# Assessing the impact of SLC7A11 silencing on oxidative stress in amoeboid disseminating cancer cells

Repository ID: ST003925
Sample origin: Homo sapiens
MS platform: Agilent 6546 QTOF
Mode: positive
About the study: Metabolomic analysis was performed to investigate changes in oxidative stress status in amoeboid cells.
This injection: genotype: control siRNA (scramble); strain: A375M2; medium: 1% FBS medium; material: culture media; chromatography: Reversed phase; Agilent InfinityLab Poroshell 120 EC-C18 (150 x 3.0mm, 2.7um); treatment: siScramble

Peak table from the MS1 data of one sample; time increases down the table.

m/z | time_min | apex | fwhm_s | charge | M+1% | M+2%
196.905 | 11.14 | 3.0e4 | 17 | - | - | -
118.919 | 11.14 | 2.0e4 | 11 | - | - | -
375.025 | 11.14 | 1.4e4 | 7 | - | - | -
353.043 | 11.14 | 1.3e4 | 14 | 1 | 35 | -
440.143 | 11.14 | 1.3e4 | 11 | - | - | -
1051.294 | 11.14 | 9.4e3 | 10 | - | - | -
841.235 | 11.14 | 7.9e3 | 4 | - | - | -
841.437 | 11.14 | 7.9e3 | 4 | - | - | -
841.640 | 11.14 | 6.3e3 | 4 | - | - | -
116.940 | 11.14 | 6.3e3 | 17 | - | - | -
428.823 | 11.14 | 5.5e3 | 8 | - | - | -
102.924 | 11.16 | 7.5e3 | 12 | - | - | -
1051.041 | 11.16 | 6.5e3 | 4 | 2 | 94 | -
841.037 | 11.16 | 6.4e3 | 4 | - | - | -
462.124 | 11.16 | 5.4e3 | 10 | - | - | -
549.108 | 11.19 | 2.4e4 | 5 | 1 | 30 | -
273.164 | 11.19 | 1.4e4 | 9 | - | - | -
527.126 | 11.19 | 7.9e3 | 5 | - | - | -
391.066 | 11.21 | 2.2e4 | 10 | 1 | 18 | -
567.020 | 11.21 | 1.8e4 | 10 | - | - | -
218.045 | 11.21 | 1.6e4 | 10 | - | - | -
879.232 | 11.21 | 8.3e3 | 4 | - | - | -
1082.553 | 11.21 | 6.9e3 | 6 | 2 | 69 | -
742.982 | 11.21 | 6.5e3 | 8 | - | - | -
1051.281 | 11.21 | 5.4e3 | 9 | - | - | -
189.067 | 11.22 | 3.6e4 | 11 | - | - | -
231.146 | 11.22 | 2.7e4 | 10 | - | - | -
220.040 | 11.22 | 2.7e4 | 10 | - | - | -
661.227 | 11.22 | 2.6e4 | 9 | 1 | 40 | -
257.086 | 11.22 | 2.1e4 | 10 | - | - | -
377.092 | 11.22 | 2.0e4 | 10 | - | - | -
159.089 | 11.22 | 2.0e4 | 11 | - | - | -
203.079 | 11.22 | 1.9e4 | 10 | - | - | -
194.079 | 11.22 | 1.9e4 | 10 | - | - | -
199.082 | 11.22 | 1.9e4 | 10 | - | - | -
307.107 | 11.22 | 1.8e4 | 10 | - | - | -
194.061 | 11.22 | 1.7e4 | 10 | - | - | -
235.071 | 11.22 | 1.5e4 | 10 | - | - | -
618.242 | 11.22 | 1.5e4 | 9 | - | - | -
202.029 | 11.22 | 1.5e4 | 10 | - | - | -
743.164 | 11.22 | 1.4e4 | 9 | 1 | 37 | -
192.045 | 11.22 | 1.3e4 | 10 | - | - | -
377.101 | 11.22 | 1.3e4 | 8 | - | - | -
142.030 | 11.22 | 1.3e4 | 10 | - | - | -
162.089 | 11.22 | 1.3e4 | 10 | - | - | -
919.124 | 11.22 | 1.2e4 | 9 | - | - | -
137.040 | 11.22 | 1.0e4 | 10 | - | - | -
234.109 | 11.22 | 8.5e3 | 9 | - | - | -
230.137 | 11.22 | 8.4e3 | 10 | - | - | -
143.062 | 11.22 | 8.0e3 | 9 | - | - | -
397.075 | 11.22 | 7.9e3 | 10 | - | - | -
301.114 | 11.22 | 7.9e3 | 8 | - | - | -
216.060 | 11.22 | 7.4e3 | 8 | - | - | -
273.051 | 11.22 | 7.4e3 | 9 | - | - | -
257.125 | 11.22 | 7.0e3 | 8 | - | - | -
1043.753 | 11.22 | 6.9e3 | 5 | - | - | -
329.059 | 11.22 | 6.2e3 | 8 | - | - | -
265.124 | 11.22 | 5.9e3 | 9 | - | - | -
551.050 | 11.22 | 5.5e3 | 8 | - | - | -
236.035 | 11.22 | 5.2e3 | 6 | - | - | -
235.105 | 11.24 | 2.2e4 | 10 | 1 | 20 | -
292.096 | 11.24 | 2.0e4 | 10 | - | - | -
318.139 | 11.24 | 1.3e4 | 5 | - | - | -
291.112 | 11.24 | 1.3e4 | 10 | - | - | -
304.208 | 11.24 | 1.1e4 | 4 | - | - | -
176.092 | 11.24 | 1.1e4 | 10 | - | - | -
969.269 | 11.24 | 7.9e3 | 5 | - | - | -
311.157 | 11.24 | 7.9e3 | 8 | - | - | -
1040.139 | 11.24 | 7.6e3 | 4 | - | - | -
1040.296 | 11.24 | 7.4e3 | 4 | - | - | -
969.346 | 11.24 | 7.3e3 | 5 | - | - | -
699.174 | 11.24 | 5.9e3 | 8 | - | - | -
1040.452 | 11.24 | 5.4e3 | 6 | - | - | -
178.084 | 11.26 | 1.2e4 | 10 | - | - | -
229.130 | 11.26 | 1.0e4 | 10 | - | - | -
606.252 | 11.26 | 1.0e4 | 7 | - | - | -
965.990 | 11.26 | 8.8e3 | 5 | - | - | -
966.060 | 11.26 | 8.3e3 | 5 | - | - | -
901.661 | 11.26 | 7.8e3 | 9 | - | - | -
628.232 | 11.26 | 7.4e3 | 7 | - | - | -
120.079 | 11.26 | 7.2e3 | 10 | - | - | -
1040.066 | 11.26 | 7.1e3 | 6 | - | - | -
749.179 | 11.26 | 6.7e3 | 9 | - | - | -
523.030 | 11.26 | 6.3e3 | 9 | - | - | -
1054.834 | 11.26 | 6.3e3 | 8 | - | - | -
966.141 | 11.26 | 5.9e3 | 6 | - | - | -
1040.371 | 11.26 | 5.8e3 | 5 | - | - | -
312.123 | 11.27 | 3.4e4 | 10 | 1 | 17 | -
130.047 | 11.27 | 2.5e4 | 10 | - | - | -
104.051 | 11.27 | 2.4e4 | 10 | - | - | -
374.110 | 11.27 | 2.3e4 | 5 | - | - | -
112.020 | 11.27 | 2.0e4 | 10 | - | - | -
111.090 | 11.27 | 1.6e4 | 10 | - | - | -
334.104 | 11.27 | 1.6e4 | 10 | - | - | -
145.077 | 11.27 | 1.3e4 | 11 | - | - | -
352.127 | 11.27 | 1.1e4 | 5 | - | - | -
977.777 | 11.27 | 9.6e3 | 5 | - | - | -
977.848 | 11.27 | 8.8e3 | 6 | - | - | -
147.024 | 11.27 | 8.4e3 | 10 | - | - | -
855.805 | 11.27 | 8.0e3 | 4 | - | - | -
